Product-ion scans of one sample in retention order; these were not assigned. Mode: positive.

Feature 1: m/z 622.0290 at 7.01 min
peak 125.993 0.009 | peak 289.941 0.013 | peak 329.959 0.010 | peak 331.953 0.022 | peak 351.961 0.014 | peak 352.943 0.009 | peak 373.961 0.010 | peak 393.968 0.044 | peak 413.973 0.020 | peak 415.969 0.030 | peak 455.986 0.035 | peak 457.982 0.009 | peak 475.992 0.048 | peak 477.989 0.066 | peak 540.007 0.174 | peak 541.006 0.018 | peak 558.016 0.060 | peak 622.029 1.000

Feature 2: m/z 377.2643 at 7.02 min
peak 98.984 1.000 | peak 107.088 0.067 | peak 135.081 0.085 | peak 138.994 0.065 | peak 139.078 0.078 | peak 154.981 0.082 | peak 155.011 0.522 | peak 163.111 0.064 | peak 165.093 0.081 | peak 165.130 0.061 | peak 175.152 0.066 | peak 178.132 0.076 | peak 191.146 0.065 | peak 209.160 0.069 | peak 317.181 0.087 | peak 347.242 0.067 | peak 348.260 0.077 | peak 377.265 0.084

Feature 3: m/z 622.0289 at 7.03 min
peak 269.936 0.009 | peak 287.946 0.010 | peak 289.944 0.009 | peak 331.952 0.021 | peak 351.957 0.012 | peak 353.953 0.009 | peak 393.970 0.045 | peak 413.976 0.026 | peak 415.973 0.026 | peak 455.987 0.029 | peak 457.983 0.008 | peak 475.993 0.041 | peak 477.989 0.064 | peak 540.006 0.154 | peak 541.007 0.015 | peak 558.016 0.052 | peak 619.435 0.012 | peak 622.029 1.000

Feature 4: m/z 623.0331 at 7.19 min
peak 287.948 0.053 | peak 289.941 0.070 | peak 331.952 0.149 | peak 333.946 0.048 | peak 351.958 0.104 | peak 373.963 0.052 | peak 393.967 0.230 | peak 395.964 0.066 | peak 413.976 0.167 | peak 415.971 0.144 | peak 455.984 0.232 | peak 457.985 0.066 | peak 475.993 0.230 | peak 477.989 0.432 | peak 540.004 1.000 | peak 541.006 0.137 | peak 558.015 0.337 | peak 623.031 0.862

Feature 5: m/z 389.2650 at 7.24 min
peak 141.074 0.081 | peak 142.070 0.068 | peak 157.098 0.298 | peak 159.118 0.108 | peak 169.012 0.068 | peak 179.140 0.057 | peak 181.022 0.059 | peak 183.117 0.058 | peak 190.998 0.087 | peak 212.020 0.056 | peak 221.017 0.065 | peak 233.223 0.069 | peak 273.264 0.070 | peak 284.260 0.061 | peak 327.192 0.079 | peak 361.272 0.084 | peak 371.250 0.100 | peak 389.265 1.000

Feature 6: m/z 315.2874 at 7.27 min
peak 209.020 0.121 | peak 223.024 0.181 | peak 225.043 0.867 | peak 226.046 0.255 | peak 227.027 0.196 | peak 248.991 0.143 | peak 265.023 0.228 | peak 266.998 0.688 | peak 267.996 0.169 | peak 268.997 0.146 | peak 281.053 0.119 | peak 282.057 0.118 | peak 283.026 1.000 | peak 284.030 0.401 | peak 285.021 0.153 | peak 286.022 0.151 | peak 299.062 0.415 | peak 300.060 0.250

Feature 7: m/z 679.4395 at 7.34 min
peak 125.023 0.034 | peak 137.022 0.823 | peak 138.026 0.045 | peak 151.038 0.127 | peak 178.025 0.244 | peak 179.031 0.056 | peak 193.047 0.146 | peak 195.027 0.022 | peak 209.039 0.018 | peak 210.048 0.023 | peak 211.058 0.041 | peak 319.188 0.078 | peak 320.189 0.025 | peak 349.214 0.021 | peak 351.213 1.000 | peak 352.217 0.198 | peak 353.219 0.025 | peak 677.482 0.030

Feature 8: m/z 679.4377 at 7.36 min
peak 109.023 0.144 | peak 109.065 0.132 | peak 137.022 1.000 | peak 151.037 0.242 | peak 178.022 0.614 | peak 183.117 0.141 | peak 193.045 0.203 | peak 351.212 0.827 | peak 352.215 0.344 | peak 449.284 0.155 | peak 467.286 0.177 | peak 509.297 0.183 | peak 511.295 0.137 | peak 527.303 0.465 | peak 603.337 0.173 | peak 603.389 0.274 | peak 621.382 0.307 | peak 677.458 0.176

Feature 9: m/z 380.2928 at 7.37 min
peak 98.985 0.169 | peak 103.055 0.105 | peak 105.071 1.000 | peak 106.073 0.115 | peak 116.987 0.071 | peak 117.067 0.082 | peak 122.099 0.204 | peak 155.019 0.083 | peak 157.099 0.176 | peak 174.994 0.114 | peak 199.142 0.077 | peak 209.133 0.121 | peak 223.148 0.103 | peak 232.072 0.160 | peak 235.153 0.089 | peak 301.200 0.074 | peak 363.303 0.149 | peak 380.290 0.105

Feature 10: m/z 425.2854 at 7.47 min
peak 107.084 0.043 | peak 130.996 0.061 | peak 136.118 0.046 | peak 161.130 0.046 | peak 167.048 0.042 | peak 183.109 0.045 | peak 186.143 0.047 | peak 187.150 0.049 | peak 197.138 0.047 | peak 201.127 0.084 | peak 234.187 0.046 | peak 241.190 0.050 | peak 249.151 0.047 | peak 295.218 0.054 | peak 306.238 0.049 | peak 331.252 0.091 | peak 363.291 0.103 | peak 425.288 1.000

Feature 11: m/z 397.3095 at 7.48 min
peak 105.071 0.023 | peak 109.101 0.025 | peak 144.080 1.000 | peak 145.085 0.130 | peak 146.082 0.023 | peak 147.083 0.042 | peak 155.067 0.024 | peak 172.072 0.021 | peak 173.097 0.241 | peak 175.108 0.044 | peak 191.105 0.163 | peak 192.112 0.028 | peak 200.118 0.019 | peak 215.141 0.029 | peak 256.182 0.022 | peak 287.214 0.022 | peak 380.289 0.034 | peak 397.314 0.030

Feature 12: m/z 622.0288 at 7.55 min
peak 287.948 0.010 | peak 289.942 0.014 | peak 331.951 0.024 | peak 333.951 0.008 | peak 351.959 0.018 | peak 373.958 0.010 | peak 393.969 0.046 | peak 395.968 0.010 | peak 413.977 0.026 | peak 415.973 0.021 | peak 455.987 0.035 | peak 457.983 0.011 | peak 475.993 0.037 | peak 477.988 0.070 | peak 540.006 0.179 | peak 541.008 0.018 | peak 558.016 0.046 | peak 622.029 1.000

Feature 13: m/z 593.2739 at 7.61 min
peak 125.094 0.048 | peak 147.117 0.051 | peak 157.057 0.060 | peak 179.139 0.079 | peak 213.086 0.062 | peak 219.094 0.047 | peak 239.169 0.049 | peak 242.848 0.062 | peak 460.226 0.056 | peak 461.241 0.104 | peak 505.230 0.060 | peak 519.263 0.058 | peak 533.242 0.202 | peak 534.262 0.081 | peak 552.453 0.047 | peak 590.251 0.068 | peak 591.258 0.060 | peak 593.276 1.000

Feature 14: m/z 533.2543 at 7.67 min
peak 456.230 0.015 | peak 471.247 0.016 | peak 474.247 0.016 | peak 476.219 0.020 | peak 477.229 0.017 | peak 477.260 0.029 | peak 486.214 0.019 | peak 487.249 0.051 | peak 489.266 0.037 | peak 500.222 0.081 | peak 501.223 0.062 | peak 505.259 0.084 | peak 506.261 0.039 | peak 515.241 1.000 | peak 516.245 0.381 | peak 517.249 0.081 | peak 518.232 0.038 | peak 533.253 0.824

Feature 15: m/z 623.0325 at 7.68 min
peak 269.935 0.066 | peak 289.945 0.087 | peak 331.953 0.119 | peak 351.961 0.113 | peak 353.959 0.065 | peak 393.968 0.268 | peak 395.969 0.070 | peak 413.976 0.170 | peak 415.972 0.170 | peak 455.985 0.240 | peak 457.983 0.077 | peak 475.991 0.240 | peak 477.989 0.405 | peak 478.987 0.068 | peak 540.005 1.000 | peak 541.009 0.152 | peak 558.017 0.338 | peak 623.034 0.952

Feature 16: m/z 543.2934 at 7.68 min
peak 123.079 0.156 | peak 142.939 1.000 | peak 144.944 0.160 | peak 151.078 0.200 | peak 185.118 0.169 | peak 247.202 0.158 | peak 286.970 0.153 | peak 301.072 0.149 | peak 312.303 0.290 | peak 323.142 0.476 | peak 424.376 0.162 | peak 455.254 0.200 | peak 457.395 0.158 | peak 463.345 0.279 | peak 499.203 0.153 | peak 522.398 0.190 | peak 541.355 0.297 | peak 541.413 0.209

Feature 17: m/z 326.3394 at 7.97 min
peak 100.080 0.016 | peak 100.118 0.014 | peak 109.100 0.018 | peak 116.108 0.047 | peak 123.116 0.013 | peak 140.020 0.012 | peak 144.139 0.086 | peak 145.968 0.016 | peak 163.136 0.015 | peak 170.154 0.047 | peak 172.173 0.013 | peak 184.177 0.028 | peak 187.187 0.020 | peak 256.263 0.217 | peak 257.268 0.019 | peak 265.191 0.013 | peak 324.145 0.017 | peak 326.340 1.000

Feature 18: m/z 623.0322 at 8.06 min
peak 287.945 0.053 | peak 289.942 0.095 | peak 290.929 0.058 | peak 291.937 0.063 | peak 331.951 0.147 | peak 351.959 0.149 | peak 353.955 0.056 | peak 393.969 0.245 | peak 413.973 0.212 | peak 415.970 0.173 | peak 455.988 0.202 | peak 457.980 0.071 | peak 475.992 0.210 | peak 477.988 0.368 | peak 540.005 1.000 | peak 541.007 0.152 | peak 558.017 0.341 | peak 623.031 0.774

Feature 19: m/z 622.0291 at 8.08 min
peak 125.993 0.010 | peak 289.942 0.010 | peak 290.925 0.012 | peak 291.940 0.010 | peak 331.952 0.030 | peak 333.950 0.010 | peak 351.959 0.016 | peak 353.956 0.012 | peak 393.970 0.043 | peak 413.977 0.032 | peak 415.971 0.032 | peak 455.988 0.039 | peak 475.993 0.045 | peak 477.990 0.079 | peak 540.005 0.178 | peak 541.008 0.022 | peak 558.017 0.057 | peak 622.028 1.000

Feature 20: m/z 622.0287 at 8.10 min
peak 125.992 0.012 | peak 269.936 0.010 | peak 289.944 0.019 | peak 291.941 0.009 | peak 331.953 0.021 | peak 333.948 0.013 | peak 351.961 0.016 | peak 393.973 0.037 | peak 413.976 0.026 | peak 415.969 0.025 | peak 455.987 0.044 | peak 457.982 0.013 | peak 475.992 0.039 | peak 477.988 0.075 | peak 540.006 0.153 | peak 541.010 0.019 | peak 558.016 0.054 | peak 622.029 1.000

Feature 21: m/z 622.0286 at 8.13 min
peak 247.933 0.009 | peak 287.946 0.010 | peak 289.942 0.010 | peak 291.937 0.010 | peak 331.954 0.024 | peak 351.957 0.011 | peak 353.955 0.009 | peak 393.970 0.036 | peak 413.976 0.025 | peak 415.971 0.023 | peak 455.986 0.033 | peak 457.983 0.012 | peak 475.991 0.045 | peak 477.987 0.058 | peak 540.005 0.159 | peak 541.011 0.017 | peak 558.016 0.053 | peak 622.028 1.000

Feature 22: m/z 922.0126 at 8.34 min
peak 165.134 0.058 | peak 265.154 0.043 | peak 294.987 0.050 | peak 300.758 0.045 | peak 309.879 0.042 | peak 321.965 0.052 | peak 368.988 0.058 | peak 371.200 0.043 | peak 425.038 0.044 | peak 453.320 0.052 | peak 466.329 0.045 | peak 583.296 0.042 | peak 623.198 0.055 | peak 755.123 0.046 | peak 756.421 0.054 | peak 789.979 0.053 | peak 922.017 1.000

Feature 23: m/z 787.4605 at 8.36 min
peak 109.096 0.027 | peak 168.076 0.027 | peak 181.127 0.028 | peak 184.073 0.030 | peak 207.095 0.041 | peak 223.154 0.032 | peak 243.176 0.025 | peak 249.198 0.026 | peak 271.171 0.024 | peak 272.174 0.026 | peak 284.810 0.046 | peak 314.277 0.025 | peak 315.155 0.025 | peak 381.291 0.028 | peak 383.304 0.025 | peak 405.219 0.025 | peak 784.507 0.026 | peak 787.460 1.000

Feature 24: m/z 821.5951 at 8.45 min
peak 105.069 0.055 | peak 115.121 0.062 | peak 133.103 0.055 | peak 178.121 0.044 | peak 179.134 0.064 | peak 190.899 0.051 | peak 229.122 0.045 | peak 240.959 0.041 | peak 263.235 0.041 | peak 281.110 0.047 | peak 332.264 0.045 | peak 368.229 0.043 | peak 407.287 0.047 | peak 427.314 0.171 | peak 673.424 0.051 | peak 819.632 0.067 | peak 821.593 1.000

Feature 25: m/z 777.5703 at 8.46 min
peak 109.103 0.006 | peak 127.149 0.007 | peak 133.100 0.010 | peak 140.071 0.007 | peak 157.107 0.009 | peak 162.911 0.012 | peak 175.110 0.007 | peak 177.111 0.011 | peak 254.064 0.008 | peak 273.160 0.007 | peak 284.816 0.008 | peak 290.164 0.007 | peak 415.967 0.007 | peak 439.392 0.007 | peak 746.343 0.008 | peak 775.552 0.008 | peak 775.631 0.016 | peak 777.570 1.000

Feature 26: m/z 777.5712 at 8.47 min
peak 117.090 0.009 | peak 143.067 0.009 | peak 163.908 0.011 | peak 184.070 0.025 | peak 186.885 0.010 | peak 193.094 0.011 | peak 198.971 0.010 | peak 215.142 0.012 | peak 245.114 0.010 | peak 283.095 0.010 | peak 315.159 0.011 | peak 338.195 0.010 | peak 379.185 0.010 | peak 380.309 0.012 | peak 503.371 0.013 | peak 774.575 0.011 | peak 775.627 0.013 | peak 777.573 1.000

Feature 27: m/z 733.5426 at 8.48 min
peak 184.074 0.017 | peak 189.162 0.009 | peak 230.253 0.008 | peak 238.016 0.007 | peak 255.100 0.007 | peak 307.136 0.008 | peak 315.139 0.007 | peak 325.127 0.008 | peak 329.999 0.010 | peak 333.100 0.008 | peak 365.287 0.007 | peak 369.356 0.007 | peak 371.233 0.008 | peak 387.180 0.009 | peak 507.304 0.007 | peak 715.388 0.008 | peak 731.494 0.008 | peak 733.545 1.000

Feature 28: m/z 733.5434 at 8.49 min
peak 119.082 0.016 | peak 162.907 0.019 | peak 175.033 0.016 | peak 189.092 0.020 | peak 197.079 0.016 | peak 206.067 0.036 | peak 211.149 0.020 | peak 213.010 0.016 | peak 234.021 0.020 | peak 250.176 0.017 | peak 256.905 0.020 | peak 258.181 0.019 | peak 284.828 0.022 | peak 317.173 0.020 | peak 340.203 0.017 | peak 353.171 0.018 | peak 731.545 0.018 | peak 733.542 1.000

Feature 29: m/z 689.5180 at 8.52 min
peak 145.102 0.015 | peak 166.133 0.010 | peak 177.178 0.012 | peak 185.133 0.017 | peak 193.153 0.014 | peak 233.113 0.010 | peak 249.082 0.012 | peak 260.182 0.011 | peak 289.067 0.011 | peak 291.182 0.011 | peak 295.160 0.010 | peak 305.165 0.014 | peak 434.183 0.012 | peak 455.400 0.010 | peak 542.303 0.010 | peak 686.441 0.013 | peak 687.496 0.014 | peak 689.518 1.000

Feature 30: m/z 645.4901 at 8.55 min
peak 135.119 0.031 | peak 145.101 0.029 | peak 151.084 0.040 | peak 163.114 0.026 | peak 170.074 0.029 | peak 177.087 0.035 | peak 191.902 0.026 | peak 211.093 0.028 | peak 211.148 0.028 | peak 217.000 0.036 | peak 226.185 0.026 | peak 615.413 0.032 | peak 642.324 0.029 | peak 643.487 0.033 | peak 645.488 1.000

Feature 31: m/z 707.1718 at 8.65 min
peak 97.028 0.048 | peak 223.057 0.111 | peak 224.061 0.055 | peak 225.037 0.084 | peak 227.040 0.047 | peak 237.134 0.070 | peak 286.004 0.089 | peak 287.012 0.064 | peak 303.226 0.054 | peak 355.073 0.055 | peak 359.033 0.056 | peak 360.016 0.063 | peak 360.055 0.058 | peak 373.087 0.050 | peak 374.087 0.052 | peak 431.104 0.049 | peak 705.448 0.062 | peak 707.171 1.000

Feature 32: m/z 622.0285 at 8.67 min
peak 269.933 0.009 | peak 289.941 0.011 | peak 290.925 0.009 | peak 291.937 0.009 | peak 331.953 0.018 | peak 351.959 0.018 | peak 393.968 0.046 | peak 395.966 0.010 | peak 413.976 0.027 | peak 415.973 0.031 | peak 455.987 0.036 | peak 457.979 0.014 | peak 475.995 0.039 | peak 477.989 0.072 | peak 540.005 0.164 | peak 541.007 0.021 | peak 558.017 0.059 | peak 622.028 1.000

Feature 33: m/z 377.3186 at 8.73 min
peak 107.086 0.069 | peak 121.097 0.069 | peak 131.089 0.073 | peak 157.098 0.106 | peak 171.116 0.133 | peak 173.096 0.120 | peak 185.132 0.093 | peak 195.115 0.093 | peak 197.117 0.171 | peak 199.114 0.126 | peak 199.143 0.091 | peak 214.133 0.097 | peak 239.142 0.073 | peak 241.160 0.087 | peak 253.158 0.327 | peak 267.170 0.086 | peak 268.180 1.000 | peak 269.188 0.319

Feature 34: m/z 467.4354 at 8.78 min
peak 98.983 0.054 | peak 121.100 0.052 | peak 157.063 0.062 | peak 163.116 0.056 | peak 165.089 0.059 | peak 181.084 0.051 | peak 189.133 0.061 | peak 202.104 0.064 | peak 207.066 0.059 | peak 213.096 0.051 | peak 283.172 0.049 | peak 363.373 0.088 | peak 375.292 0.053 | peak 432.218 0.054 | peak 465.344 0.054 | peak 467.439 1.000

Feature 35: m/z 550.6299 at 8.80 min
peak 117.071 0.066 | peak 123.066 0.051 | peak 137.063 0.057 | peak 150.137 0.067 | peak 167.146 0.068 | peak 171.098 0.051 | peak 187.115 0.059 | peak 191.144 0.061 | peak 207.135 0.050 | peak 307.158 0.058 | peak 384.316 0.053 | peak 385.208 0.070 | peak 515.508 0.054 | peak 530.220 0.055 | peak 550.627 1.000

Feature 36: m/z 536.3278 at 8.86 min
peak 147.116 0.031 | peak 253.043 0.879 | peak 254.043 0.088 | peak 271.050 0.043 | peak 282.275 0.108 | peak 283.283 0.023 | peak 294.072 0.022 | peak 299.305 0.051 | peak 309.104 1.000 | peak 310.107 0.216 | peak 327.115 0.069 | peak 365.166 0.873 | peak 366.172 0.188 | peak 367.171 0.053 | peak 383.174 0.038 | peak 421.226 0.089 | peak 422.232 0.040 | peak 499.273 0.030

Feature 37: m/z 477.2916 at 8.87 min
peak 147.117 0.141 | peak 161.128 0.038 | peak 171.015 0.028 | peak 177.008 0.058 | peak 189.155 0.028 | peak 195.025 0.026 | peak 253.000 0.062 | peak 253.043 1.000 | peak 254.044 0.198 | peak 271.051 0.061 | peak 272.056 0.032 | peak 294.067 0.053 | peak 309.039 0.026 | peak 309.069 0.044 | peak 309.103 0.638 | peak 310.110 0.117 | peak 365.168 0.187 | peak 366.162 0.037

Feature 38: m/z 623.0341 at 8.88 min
peak 287.945 0.074 | peak 289.943 0.101 | peak 290.924 0.064 | peak 331.953 0.223 | peak 333.946 0.068 | peak 351.959 0.134 | peak 353.954 0.063 | peak 393.970 0.261 | peak 413.975 0.179 | peak 415.970 0.163 | peak 455.986 0.225 | peak 475.991 0.242 | peak 477.988 0.441 | peak 478.986 0.059 | peak 540.006 1.000 | peak 541.003 0.153 | peak 558.016 0.366 | peak 623.033 0.854

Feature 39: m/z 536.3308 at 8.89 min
peak 147.113 0.064 | peak 253.040 1.000 | peak 254.047 0.056 | peak 281.295 0.099 | peak 282.281 0.598 | peak 283.276 0.090 | peak 294.217 0.064 | peak 309.103 0.930 | peak 310.107 0.181 | peak 311.116 0.097 | peak 327.126 0.061 | peak 363.790 0.088 | peak 365.170 0.801 | peak 366.137 0.083 | peak 366.175 0.400 | peak 381.809 0.089 | peak 383.170 0.056 | peak 421.231 0.187

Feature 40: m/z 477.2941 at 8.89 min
peak 111.097 0.055 | peak 115.113 0.049 | peak 123.039 0.045 | peak 137.014 0.060 | peak 137.137 0.066 | peak 147.116 0.074 | peak 157.087 0.058 | peak 162.903 0.049 | peak 189.157 0.047 | peak 253.041 1.000 | peak 253.192 0.049 | peak 254.043 0.148 | peak 271.045 0.118 | peak 277.172 0.060 | peak 307.681 0.047 | peak 309.104 0.290 | peak 310.112 0.054 | peak 365.165 0.218

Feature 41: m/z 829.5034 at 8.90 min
peak 171.059 0.018 | peak 174.996 0.015 | peak 181.127 0.031 | peak 183.122 0.018 | peak 184.088 0.020 | peak 199.133 0.023 | peak 299.236 0.015 | peak 324.815 0.017 | peak 358.219 0.015 | peak 410.205 0.014 | peak 420.240 0.017 | peak 433.213 0.015 | peak 433.259 0.017 | peak 434.166 0.017 | peak 521.397 0.014 | peak 653.806 0.015 | peak 665.252 0.015 | peak 829.514 1.000

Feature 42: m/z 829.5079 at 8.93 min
peak 109.085 0.046 | peak 123.114 0.053 | peak 127.105 0.082 | peak 149.097 0.047 | peak 166.085 0.054 | peak 184.075 0.061 | peak 185.132 0.061 | peak 187.049 0.051 | peak 190.065 0.058 | peak 193.046 0.046 | peak 198.100 0.044 | peak 199.130 0.060 | peak 217.080 0.052 | peak 277.096 0.045 | peak 339.162 0.050 | peak 453.177 0.051 | peak 662.416 0.051 | peak 829.513 1.000

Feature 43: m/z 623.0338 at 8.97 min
peak 269.934 0.052 | peak 289.941 0.129 | peak 291.938 0.055 | peak 329.955 0.060 | peak 331.951 0.166 | peak 351.957 0.086 | peak 393.968 0.263 | peak 413.975 0.182 | peak 415.968 0.195 | peak 455.985 0.198 | peak 457.982 0.066 | peak 475.990 0.241 | peak 477.988 0.380 | peak 478.983 0.052 | peak 540.003 1.000 | peak 541.002 0.099 | peak 558.014 0.306 | peak 623.028 0.824

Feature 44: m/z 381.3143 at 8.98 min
peak 145.100 0.077 | peak 155.083 0.085 | peak 173.095 0.108 | peak 181.099 0.100 | peak 183.118 0.135 | peak 185.133 0.098 | peak 195.114 0.071 | peak 197.130 0.090 | peak 211.146 0.095 | peak 213.126 0.075 | peak 214.134 0.189 | peak 227.145 0.099 | peak 228.149 0.099 | peak 241.157 0.269 | peak 255.172 0.086 | peak 268.179 0.146 | peak 269.185 0.095 | peak 381.312 1.000

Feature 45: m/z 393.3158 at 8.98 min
peak 109.103 0.103 | peak 121.103 0.094 | peak 123.118 0.116 | peak 169.101 0.082 | peak 171.116 0.089 | peak 197.132 0.080 | peak 209.134 0.096 | peak 211.149 0.087 | peak 212.153 0.078 | peak 215.140 0.088 | peak 224.154 0.099 | peak 225.159 0.089 | peak 253.153 0.175 | peak 253.187 0.085 | peak 268.181 1.000 | peak 269.183 0.218 | peak 322.249 0.107 | peak 393.315 0.287

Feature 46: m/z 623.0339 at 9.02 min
peak 125.991 0.063 | peak 269.935 0.060 | peak 289.943 0.093 | peak 291.935 0.055 | peak 331.953 0.153 | peak 351.958 0.099 | peak 353.952 0.072 | peak 393.970 0.223 | peak 413.974 0.166 | peak 415.971 0.173 | peak 455.984 0.191 | peak 457.979 0.050 | peak 475.992 0.238 | peak 477.988 0.406 | peak 540.004 1.000 | peak 541.008 0.110 | peak 558.016 0.330 | peak 623.031 0.857

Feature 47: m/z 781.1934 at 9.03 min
peak 168.058 0.050 | peak 190.898 0.056 | peak 223.065 0.048 | peak 224.068 0.046 | peak 225.045 0.098 | peak 285.007 0.061 | peak 286.003 0.053 | peak 299.058 0.163 | peak 300.060 0.061 | peak 301.057 0.050 | peak 355.068 0.194 | peak 357.067 0.104 | peak 359.027 0.067 | peak 360.025 0.116 | peak 361.027 0.095 | peak 363.020 0.046 | peak 373.103 0.081 | peak 781.187 1.000

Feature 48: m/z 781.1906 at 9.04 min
peak 223.066 0.191 | peak 225.047 0.077 | peak 268.820 0.072 | peak 285.003 0.098 | peak 299.058 0.135 | peak 300.065 0.151 | peak 301.056 0.063 | peak 303.014 0.069 | peak 355.068 0.189 | peak 356.063 0.129 | peak 357.066 0.155 | peak 359.030 0.055 | peak 360.023 0.129 | peak 361.025 0.140 | peak 362.024 0.087 | peak 371.106 0.109 | peak 373.096 0.081 | peak 781.190 1.000

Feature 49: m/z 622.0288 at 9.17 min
peak 269.936 0.010 | peak 289.946 0.009 | peak 331.951 0.018 | peak 351.961 0.017 | peak 373.964 0.014 | peak 393.970 0.037 | peak 395.965 0.012 | peak 413.975 0.020 | peak 415.972 0.029 | peak 455.988 0.029 | peak 457.979 0.012 | peak 475.993 0.039 | peak 477.989 0.068 | peak 478.980 0.009 | peak 540.005 0.161 | peak 541.007 0.014 | peak 558.017 0.052 | peak 622.029 1.000

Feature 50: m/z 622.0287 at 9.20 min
peak 287.949 0.008 | peak 289.942 0.014 | peak 331.953 0.017 | peak 351.958 0.013 | peak 353.957 0.010 | peak 393.970 0.035 | peak 395.964 0.008 | peak 413.975 0.023 | peak 415.968 0.024 | peak 455.988 0.029 | peak 457.981 0.015 | peak 475.995 0.025 | peak 477.989 0.062 | peak 478.984 0.008 | peak 540.006 0.143 | peak 541.003 0.013 | peak 558.016 0.058 | peak 622.028 1.000

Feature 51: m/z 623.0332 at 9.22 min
peak 204.973 0.052 | peak 287.946 0.055 | peak 290.929 0.054 | peak 291.937 0.056 | peak 331.953 0.127 | peak 351.956 0.103 | peak 373.961 0.062 | peak 393.969 0.204 | peak 413.973 0.114 | peak 415.971 0.126 | peak 455.987 0.250 | peak 457.981 0.066 | peak 475.993 0.232 | peak 477.989 0.359 | peak 540.005 1.000 | peak 541.014 0.113 | peak 558.015 0.318 | peak 623.033 0.937

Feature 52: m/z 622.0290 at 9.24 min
peak 269.935 0.010 | peak 289.942 0.015 | peak 290.923 0.009 | peak 331.952 0.017 | peak 333.947 0.008 | peak 351.959 0.022 | peak 353.955 0.008 | peak 393.969 0.041 | peak 413.979 0.025 | peak 415.973 0.025 | peak 455.986 0.027 | peak 457.984 0.010 | peak 475.993 0.050 | peak 477.989 0.069 | peak 540.006 0.152 | peak 541.011 0.017 | peak 558.015 0.058 | peak 622.029 1.000

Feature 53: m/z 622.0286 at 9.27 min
peak 289.944 0.016 | peak 290.927 0.014 | peak 331.953 0.022 | peak 351.959 0.019 | peak 352.944 0.011 | peak 353.953 0.011 | peak 373.962 0.010 | peak 393.970 0.045 | peak 413.976 0.032 | peak 415.971 0.029 | peak 455.988 0.032 | peak 457.986 0.016 | peak 475.992 0.040 | peak 477.989 0.069 | peak 540.006 0.166 | peak 541.006 0.020 | peak 558.013 0.050 | peak 622.028 1.000

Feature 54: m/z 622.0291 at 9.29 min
peak 289.943 0.017 | peak 329.957 0.010 | peak 331.956 0.020 | peak 333.946 0.012 | peak 351.962 0.018 | peak 353.953 0.011 | peak 373.962 0.011 | peak 393.969 0.053 | peak 413.975 0.021 | peak 415.972 0.025 | peak 455.986 0.032 | peak 457.981 0.011 | peak 475.995 0.037 | peak 477.988 0.050 | peak 540.005 0.155 | peak 541.009 0.022 | peak 558.015 0.051 | peak 622.029 1.000

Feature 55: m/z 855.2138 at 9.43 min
peak 167.056 0.126 | peak 190.906 0.085 | peak 223.061 0.118 | peak 224.065 0.079 | peak 225.060 0.151 | peak 286.008 0.089 | peak 299.063 0.221 | peak 300.067 0.083 | peak 301.060 0.122 | peak 355.068 0.384 | peak 356.073 0.247 | peak 357.063 0.273 | peak 359.027 0.174 | peak 362.026 0.071 | peak 371.103 0.086 | peak 372.097 0.091 | peak 373.081 0.080 | peak 855.205 1.000

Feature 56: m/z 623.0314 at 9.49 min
peak 287.949 0.067 | peak 289.942 0.083 | peak 290.925 0.081 | peak 331.954 0.150 | peak 351.958 0.100 | peak 352.943 0.056 | peak 393.968 0.314 | peak 413.975 0.166 | peak 415.972 0.144 | peak 455.984 0.216 | peak 457.979 0.105 | peak 475.994 0.275 | peak 477.988 0.396 | peak 478.989 0.066 | peak 540.006 1.000 | peak 541.008 0.157 | peak 558.014 0.416 | peak 623.035 0.881

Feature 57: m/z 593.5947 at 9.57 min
peak 145.104 0.026 | peak 149.094 0.028 | peak 193.013 0.033 | peak 207.209 0.031 | peak 237.110 0.040 | peak 282.274 0.040 | peak 293.127 0.030 | peak 307.190 0.025 | peak 309.325 0.151 | peak 310.310 1.000 | peak 311.314 0.133 | peak 312.313 0.026 | peak 327.336 0.260 | peak 338.355 0.036 | peak 369.001 0.027 | peak 503.251 0.027 | peak 572.429 0.026 | peak 593.599 0.040

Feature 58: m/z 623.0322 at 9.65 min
peak 248.979 0.078 | peak 289.942 0.114 | peak 331.954 0.150 | peak 333.945 0.075 | peak 351.958 0.122 | peak 393.969 0.266 | peak 395.961 0.077 | peak 413.975 0.194 | peak 415.967 0.142 | peak 455.983 0.195 | peak 457.968 0.074 | peak 475.991 0.187 | peak 477.989 0.510 | peak 478.988 0.072 | peak 540.003 1.000 | peak 541.008 0.126 | peak 558.015 0.346 | peak 623.033 0.839

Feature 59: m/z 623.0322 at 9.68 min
peak 269.927 0.062 | peak 289.942 0.071 | peak 331.953 0.188 | peak 349.959 0.061 | peak 351.958 0.095 | peak 353.956 0.062 | peak 373.960 0.069 | peak 393.969 0.367 | peak 395.966 0.067 | peak 413.976 0.194 | peak 415.969 0.116 | peak 455.987 0.266 | peak 475.993 0.262 | peak 477.988 0.486 | peak 540.004 1.000 | peak 541.010 0.131 | peak 558.018 0.385 | peak 623.029 0.671

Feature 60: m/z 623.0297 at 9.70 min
peak 287.945 0.069 | peak 289.941 0.126 | peak 331.954 0.188 | peak 334.926 0.078 | peak 349.961 0.092 | peak 351.958 0.161 | peak 393.969 0.235 | peak 413.976 0.188 | peak 415.969 0.128 | peak 455.987 0.204 | peak 457.979 0.152 | peak 475.994 0.277 | peak 477.989 0.501 | peak 478.974 0.081 | peak 540.005 1.000 | peak 541.008 0.163 | peak 558.009 0.296 | peak 623.031 0.854

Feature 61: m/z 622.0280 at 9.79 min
peak 274.927 0.011 | peak 289.941 0.014 | peak 290.921 0.016 | peak 329.953 0.014 | peak 331.951 0.014 | peak 351.960 0.015 | peak 354.940 0.012 | peak 393.971 0.031 | peak 413.977 0.034 | peak 415.972 0.027 | peak 455.984 0.043 | peak 457.985 0.018 | peak 475.990 0.041 | peak 477.988 0.066 | peak 540.005 0.152 | peak 541.001 0.019 | peak 558.013 0.036 | peak 622.028 1.000

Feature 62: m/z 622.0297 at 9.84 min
peak 269.934 0.021 | peak 289.944 0.021 | peak 291.940 0.016 | peak 331.958 0.028 | peak 351.953 0.018 | peak 353.952 0.015 | peak 393.970 0.060 | peak 411.979 0.016 | peak 413.978 0.026 | peak 415.971 0.043 | peak 455.984 0.051 | peak 457.987 0.015 | peak 475.991 0.038 | peak 477.987 0.086 | peak 540.004 0.201 | peak 541.003 0.019 | peak 558.015 0.051 | peak 622.031 1.000

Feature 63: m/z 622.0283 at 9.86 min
peak 125.992 0.019 | peak 243.936 0.013 | peak 289.942 0.014 | peak 309.951 0.012 | peak 311.946 0.011 | peak 329.958 0.013 | peak 331.953 0.023 | peak 393.972 0.046 | peak 413.977 0.030 | peak 415.972 0.022 | peak 455.993 0.030 | peak 457.982 0.020 | peak 475.994 0.040 | peak 477.994 0.066 | peak 540.008 0.172 | peak 541.010 0.019 | peak 558.019 0.044 | peak 622.030 1.000

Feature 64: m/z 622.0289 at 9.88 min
peak 168.001 0.014 | peak 204.969 0.016 | peak 269.932 0.013 | peak 289.936 0.017 | peak 331.951 0.021 | peak 351.956 0.022 | peak 354.930 0.013 | peak 391.976 0.014 | peak 393.970 0.040 | peak 413.974 0.036 | peak 415.976 0.024 | peak 455.984 0.057 | peak 475.993 0.045 | peak 477.988 0.052 | peak 540.007 0.182 | peak 541.011 0.019 | peak 558.023 0.048 | peak 622.030 1.000

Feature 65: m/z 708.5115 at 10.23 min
peak 162.015 0.085 | peak 364.178 0.044 | peak 383.141 0.077 | peak 439.199 0.255 | peak 495.201 0.045 | peak 495.263 0.726 | peak 496.266 0.253 | peak 497.283 0.094 | peak 551.328 1.000 | peak 552.331 0.400 | peak 553.332 0.121 | peak 607.304 0.052 | peak 607.392 0.819 | peak 608.389 0.302 | peak 609.392 0.143 | peak 663.457 0.527 | peak 664.455 0.182 | peak 665.476 0.062

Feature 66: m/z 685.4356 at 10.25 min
peak 420.212 0.015 | peak 685.434 1.000

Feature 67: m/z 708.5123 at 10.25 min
peak 383.137 0.019 | peak 439.202 0.179 | peak 440.207 0.050 | peak 495.265 0.954 | peak 496.271 0.316 | peak 497.270 0.052 | peak 551.328 1.000 | peak 552.263 0.020 | peak 552.334 0.318 | peak 553.341 0.074 | peak 607.264 0.024 | peak 607.391 0.776 | peak 608.395 0.301 | peak 609.392 0.067 | peak 663.337 0.018 | peak 663.451 0.385 | peak 664.459 0.206 | peak 665.461 0.061

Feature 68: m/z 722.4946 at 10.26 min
peak 139.115 0.020 | peak 175.036 0.019 | peak 237.075 0.018 | peak 259.119 0.017 | peak 361.236 0.017 | peak 439.206 0.055 | peak 440.212 0.024 | peak 495.261 0.261 | peak 496.265 0.072 | peak 551.215 0.024 | peak 551.325 0.377 | peak 552.329 0.080 | peak 607.388 0.213 | peak 608.394 0.105 | peak 663.450 0.065 | peak 664.449 0.024 | peak 685.434 1.000 | peak 686.460 0.058

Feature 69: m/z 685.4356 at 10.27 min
peak 420.216 0.020 | peak 685.435 1.000

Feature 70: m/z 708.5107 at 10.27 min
peak 297.139 0.024 | peak 439.155 0.031 | peak 439.204 0.190 | peak 440.205 0.085 | peak 495.176 0.040 | peak 495.265 0.968 | peak 496.198 0.027 | peak 496.269 0.328 | peak 497.270 0.034 | peak 551.327 1.000 | peak 552.333 0.342 | peak 553.337 0.052 | peak 607.390 0.790 | peak 608.395 0.324 | peak 609.393 0.064 | peak 663.453 0.427 | peak 664.463 0.173 | peak 665.466 0.054

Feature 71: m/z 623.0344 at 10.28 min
peak 272.975 0.122 | peak 287.946 0.129 | peak 309.955 0.116 | peak 331.947 0.159 | peak 349.968 0.169 | peak 351.954 0.143 | peak 393.962 0.120 | peak 395.178 0.207 | peak 413.978 0.237 | peak 415.976 0.180 | peak 455.994 0.192 | peak 457.984 0.134 | peak 475.988 0.236 | peak 477.983 0.698 | peak 540.005 0.816 | peak 541.018 0.149 | peak 558.013 0.560 | peak 623.029 1.000

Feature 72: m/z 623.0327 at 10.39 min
peak 269.939 0.105 | peak 289.940 0.159 | peak 290.922 0.091 | peak 331.955 0.209 | peak 381.163 0.190 | peak 393.972 0.284 | peak 395.178 0.225 | peak 395.965 0.104 | peak 415.970 0.140 | peak 436.981 0.091 | peak 455.985 0.143 | peak 457.982 0.185 | peak 475.992 0.440 | peak 477.986 0.500 | peak 478.987 0.147 | peak 540.002 0.956 | peak 558.017 0.264 | peak 623.030 1.000

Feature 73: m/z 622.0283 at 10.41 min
peak 197.082 0.026 | peak 204.970 0.022 | peak 324.015 0.027 | peak 351.959 0.056 | peak 352.933 0.023 | peak 381.166 0.024 | peak 395.182 0.043 | peak 413.974 0.023 | peak 415.967 0.033 | peak 455.996 0.044 | peak 475.990 0.029 | peak 477.993 0.076 | peak 540.008 0.141 | peak 558.012 0.043 | peak 559.515 0.078 | peak 560.514 0.027 | peak 561.523 0.030 | peak 622.028 1.000

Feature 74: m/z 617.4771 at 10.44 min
peak 170.968 0.043 | peak 172.981 0.051 | peak 175.042 0.137 | peak 179.112 0.043 | peak 179.147 0.041 | peak 233.069 0.047 | peak 239.182 0.043 | peak 244.131 0.048 | peak 273.047 0.051 | peak 331.940 0.041 | peak 559.412 0.108 | peak 559.518 1.000 | peak 560.518 0.554 | peak 561.527 0.187 | peak 615.540 0.043 | peak 615.594 0.106

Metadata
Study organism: Coral
Acquired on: Q Exactive
Dataset: Coral Organelles
Accession: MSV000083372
